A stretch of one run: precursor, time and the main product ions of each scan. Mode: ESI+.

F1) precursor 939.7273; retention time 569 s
873.7385 16
873.6940 8
872.7442 43
872.6278 7
871.7383 100
871.5814 7
870.7412 16
869.6918 26
321.2445 10
226.9553 10

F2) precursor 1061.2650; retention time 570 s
1061.2598 100
1059.2609 90
924.7787 13
923.7584 25
357.0699 16
355.0690 16
301.0557 16
299.0620 16
240.0989 15
239.0945 47

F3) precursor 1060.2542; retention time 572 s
1060.2509 100
431.0893 31
357.0576 22
356.0682 36
355.0649 46
299.0624 46
240.0982 25
239.0920 41
225.0477 32
167.0546 27

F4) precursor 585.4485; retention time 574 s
585.4491 100
529.3969 9
325.0356 5
264.2348 5
226.9612 6
184.8893 5
114.0571 5

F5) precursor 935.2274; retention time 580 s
933.2231 98
932.2306 100
931.2343 81
930.2146 5
871.7362 20
871.6498 4
870.7296 4
869.7116 13
869.6378 5

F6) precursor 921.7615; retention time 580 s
641.4984 36
429.0851 39
373.0800 29
371.0939 45
359.0289 65
356.0691 35
355.0660 100
321.2302 23
299.0609 57
223.0665 28

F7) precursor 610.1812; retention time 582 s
419.0021 30
357.0665 35
356.0700 41
355.0680 100
304.0250 23
299.0617 66
285.0101 64
240.0992 20
239.0948 80
167.0612 48

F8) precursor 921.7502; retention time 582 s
921.7500 100
782.5619 30
642.5037 26
641.5159 44
371.0998 35
359.0280 41
355.0687 73
321.2412 44
319.2241 28
299.0664 32

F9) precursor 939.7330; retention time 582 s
873.7321 16
872.7362 42
872.6447 9
871.7288 100
870.7206 17
870.6511 11
869.7296 56
615.5025 9
321.2385 8
319.2230 15

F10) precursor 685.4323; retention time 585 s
685.4323 100
685.1777 1

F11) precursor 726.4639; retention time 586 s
687.4396 12
686.4371 49
685.4325 100

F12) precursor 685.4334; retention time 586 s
685.4336 100

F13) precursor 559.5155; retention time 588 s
559.5089 100
252.0624 3
177.0782 4
167.0581 5
158.9675 4

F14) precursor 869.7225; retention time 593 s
869.7186 100
616.5039 4
615.4973 13
614.4779 6
613.4821 16
575.4985 4
551.4817 4
321.2392 8
320.2224 3
319.2237 29

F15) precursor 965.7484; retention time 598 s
899.7535 19
898.7530 72
898.5994 7
897.7594 100
896.7474 34
896.6466 8
895.7424 42
641.5259 10
577.5229 8
321.2361 8

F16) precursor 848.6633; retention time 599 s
848.6589 100
783.5728 6
782.5740 7
599.5044 10
591.4954 10
313.2663 7
279.2247 5
251.2406 7
233.2223 7
146.9828 12

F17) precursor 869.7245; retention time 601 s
869.7216 100
617.5121 4
616.4976 7
615.4928 15
614.4767 6
613.4755 13
551.4844 4
321.2397 12
320.2235 5
319.2237 38

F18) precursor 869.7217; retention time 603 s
869.7222 100
616.4916 5
615.4930 15
614.4865 7
613.4813 16
551.5022 5
321.2365 7
320.2313 7
319.2238 27
293.2094 3

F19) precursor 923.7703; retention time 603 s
923.7694 100
921.7517 61
921.6318 10
642.5038 6
641.5098 18
640.5031 9
639.4988 13
625.5179 6
321.2386 14
319.2252 17

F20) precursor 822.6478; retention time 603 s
822.6514 100
752.6049 6
630.5262 5
282.2801 9
264.2665 15

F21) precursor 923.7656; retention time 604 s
923.7627 100
921.7514 55
642.5117 7
641.5097 20
640.4955 6
639.4974 12
625.5118 4
603.5322 5
321.2418 13
319.2216 18

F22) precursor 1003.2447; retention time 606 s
1003.2462 100
429.0852 4
373.0857 4
371.0999 6
360.0256 4
359.0234 6
357.0693 5
356.0652 9
355.0696 12
299.0593 9

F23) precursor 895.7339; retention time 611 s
895.7320 100
641.5101 5
640.4905 4
639.4920 8
615.4924 4
614.4832 3
613.4741 8
321.2338 6
320.2243 5
319.2221 22

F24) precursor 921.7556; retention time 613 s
921.7571 100
642.5136 6
641.5126 13
640.5016 12
639.4943 20
639.3896 5
603.4761 4
321.2398 13
320.2159 5
319.2224 34

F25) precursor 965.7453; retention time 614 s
899.7505 20
898.7508 59
897.7420 100
897.6337 17
896.7316 54
895.7402 67
613.4964 9
321.2402 12
319.2261 16
319.1926 9

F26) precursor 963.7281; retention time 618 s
898.7604 45
897.7527 77
897.6421 17
897.5993 11
896.7409 71
896.6926 24
896.5897 9
895.7401 100
319.2124 10
226.9547 17

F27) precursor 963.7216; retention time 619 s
959.7664 8
924.7163 11
899.7564 18
898.7549 60
897.7574 100
897.6254 13
896.7382 54
895.7311 73
895.5450 13
319.2301 11

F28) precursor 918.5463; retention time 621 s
783.4820 13
782.5570 19
723.4852 19
640.4963 36
639.5016 61
599.4979 17
319.2220 100
265.2541 24
226.9573 13
146.9808 20

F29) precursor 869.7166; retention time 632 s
869.7203 100
616.4874 4
615.4896 5
614.4591 8
613.4779 13
586.4688 3
321.2365 7
320.2285 6
319.2232 24
291.1907 4

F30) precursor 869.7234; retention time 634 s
869.7173 100
615.4930 10
614.4554 8
613.4752 23
321.2436 9
320.2126 5
320.1855 4
319.2238 32
291.1939 5
226.9506 10

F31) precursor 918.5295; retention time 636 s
783.5800 35
782.5800 36
782.5427 39
723.4935 24
641.5231 18
639.5075 49
577.5237 18
319.2236 100
319.1538 18
146.9811 15

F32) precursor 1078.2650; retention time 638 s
1078.2716 100
871.7245 13
430.0851 14
371.1083 16
357.0682 32
356.0656 15
355.0526 11
299.0609 16
226.9520 27
223.0647 17

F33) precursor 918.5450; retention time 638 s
915.7651 21
782.5508 54
724.5079 26
723.5015 33
640.5032 29
639.4940 50
599.5028 36
319.2272 100
226.9529 32
146.9865 23

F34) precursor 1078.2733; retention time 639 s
1078.2667 100
373.0736 7
371.1021 9
361.0281 7
359.0281 10
357.0723 10
356.0741 17
355.0666 16
300.0587 9
299.0670 7

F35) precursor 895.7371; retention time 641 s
895.7354 100
641.4957 5
640.5026 5
639.4969 13
616.4946 6
615.4958 15
615.4515 6
613.4724 10
321.2374 5
319.2236 37

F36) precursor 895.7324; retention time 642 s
895.7327 100
641.5043 5
639.4905 10
616.4987 7
615.4940 17
614.4794 7
613.4745 14
321.2272 4
320.2240 6
319.2245 36

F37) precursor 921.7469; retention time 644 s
921.7486 100
919.7092 7
782.5656 8
723.4631 7
641.5076 22
640.4905 12
639.4803 24
320.2222 8
320.1895 8
319.2226 35

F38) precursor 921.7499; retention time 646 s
921.7437 100
782.5436 9
642.4981 12
641.4993 31
640.5052 6
639.4979 23
320.2228 6
319.2214 33
319.1816 10
146.9803 8

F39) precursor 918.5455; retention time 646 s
783.5615 48
782.5547 75
724.5176 31
723.4779 34
639.4865 84
625.4921 23
599.5036 33
319.2229 100
226.9533 49
146.9892 41

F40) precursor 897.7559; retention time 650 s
897.7578 96
895.7427 100
641.5090 19
639.4822 13
616.5002 18
615.4935 44
615.4232 8
613.4835 10
321.2439 9
319.2259 42

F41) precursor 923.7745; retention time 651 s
923.7667 100
921.7549 87
921.6419 11
642.5126 26
641.5123 69
640.5052 10
639.4920 24
321.2463 10
320.2244 10
319.2265 36

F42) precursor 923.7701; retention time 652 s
923.7649 100
921.7589 74
643.5101 8
642.5196 33
641.5105 71
640.5001 16
639.5023 28
321.2337 11
319.2208 24
158.9668 10

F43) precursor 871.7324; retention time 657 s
871.7350 100
869.7263 96
616.4983 24
615.4921 97
614.4939 13
613.4769 22
321.2470 17
319.2230 48
291.2078 13
226.9514 16

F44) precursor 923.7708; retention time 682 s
923.7765 65
921.7563 46
643.5240 14
642.5128 44
641.5126 100
639.3633 8
637.4583 8
321.2316 10
319.2296 9
317.2131 13

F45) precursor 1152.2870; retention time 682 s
1152.2904 100
429.0919 28
373.0970 26
371.1056 23
359.0322 20
358.0651 19
357.0729 20
356.0456 19
355.0699 45
299.0581 34

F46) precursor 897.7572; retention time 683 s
897.7480 100
895.7407 69
642.5110 17
641.5136 38
639.5020 12
616.4990 25
615.5016 45
321.2458 13
320.2288 7
319.2224 20

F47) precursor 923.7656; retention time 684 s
923.7719 58
921.7592 39
643.5129 15
642.5150 39
642.4711 8
641.5137 100
641.3659 10
639.5026 9
319.2378 8
317.2129 10

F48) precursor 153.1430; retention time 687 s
153.1422 100
125.1100 8
112.1000 5
111.0901 11
109.0799 5
97.0810 6

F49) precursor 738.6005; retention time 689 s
674.6104 7
672.6015 9
671.6171 51
671.5804 16
671.4675 6
670.6066 100
670.4734 8
331.0893 6
227.9593 6
226.9527 15

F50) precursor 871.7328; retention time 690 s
871.7391 100
869.7164 56
869.5817 13
616.5079 22
615.4991 70
615.4241 19
321.2443 13
319.2229 24
226.9538 21
158.9670 14

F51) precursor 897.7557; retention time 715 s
897.7589 100
895.7332 52
642.5118 16
641.5140 26
641.4731 17
615.4965 31
615.4546 17
613.4838 13
321.2307 17
319.2285 18

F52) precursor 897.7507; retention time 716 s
897.7523 100
895.7383 47
641.5156 18
641.4797 12
616.4996 13
615.4916 32
614.4578 9
321.2419 15
321.2159 10
319.2261 29

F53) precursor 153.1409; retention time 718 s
153.1411 100
111.1015 5
107.0812 7
100.1064 7
96.0880 11

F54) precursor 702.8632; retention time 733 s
430.9121 5
362.9227 11
294.9365 6
227.9574 5
226.9517 100
158.9666 23

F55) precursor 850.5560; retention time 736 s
783.5626 49
782.5680 100
724.4956 29
723.4890 47
600.5051 17
599.5032 48
577.5155 17
226.9549 20
184.0770 32
146.9835 64

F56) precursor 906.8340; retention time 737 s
498.8929 6
430.9154 34
362.9250 31
294.9407 14
227.9595 8
226.9544 100
226.9121 11
184.0712 25
158.9626 9
146.9839 6

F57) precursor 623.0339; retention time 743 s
623.0326 100
558.0110 34
540.0051 96
477.9938 35
475.9937 32
455.9921 17
415.9599 14
413.9705 18
393.9676 19
331.9521 13

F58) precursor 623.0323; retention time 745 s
623.0336 100
558.0134 33
540.0056 86
477.9878 35
475.9960 19
455.9886 14
415.9737 13
393.9754 23
331.9544 14
184.0723 14

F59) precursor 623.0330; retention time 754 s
623.0308 90
558.0173 34
541.0092 15
540.0053 100
477.9911 40
475.9920 28
455.9876 22
415.9692 15
413.9747 17
393.9695 28

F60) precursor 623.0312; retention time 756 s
623.0322 93
558.0173 36
541.0127 13
540.0062 100
477.9886 49
475.9911 24
455.9867 19
415.9728 17
413.9763 17
393.9695 26

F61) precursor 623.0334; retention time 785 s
623.0313 85
558.0172 35
541.0107 12
540.0057 100
477.9902 39
475.9924 23
455.9891 19
415.9734 14
393.9701 25
331.9535 13

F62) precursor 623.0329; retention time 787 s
623.0339 97
558.0160 31
541.0071 14
540.0068 100
477.9889 45
475.9932 24
455.9854 24
415.9715 16
413.9739 20
393.9680 26

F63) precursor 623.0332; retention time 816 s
623.0340 91
558.0188 36
540.0072 100
477.9898 43
475.9897 23
455.9894 20
415.9737 15
413.9780 14
393.9709 24
331.9544 13

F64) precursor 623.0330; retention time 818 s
623.0339 87
558.0173 36
540.0057 100
477.9879 39
475.9919 24
455.9856 23
415.9713 18
413.9775 17
393.9697 21
331.9563 16

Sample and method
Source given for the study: animalia
Instrument: maXis
Preparation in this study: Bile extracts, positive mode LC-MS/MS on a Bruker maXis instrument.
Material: bile
Method: positive mode LC-MS/MS, maXis
Study: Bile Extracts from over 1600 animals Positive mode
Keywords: Bile Acids, Animals, Bile Salts
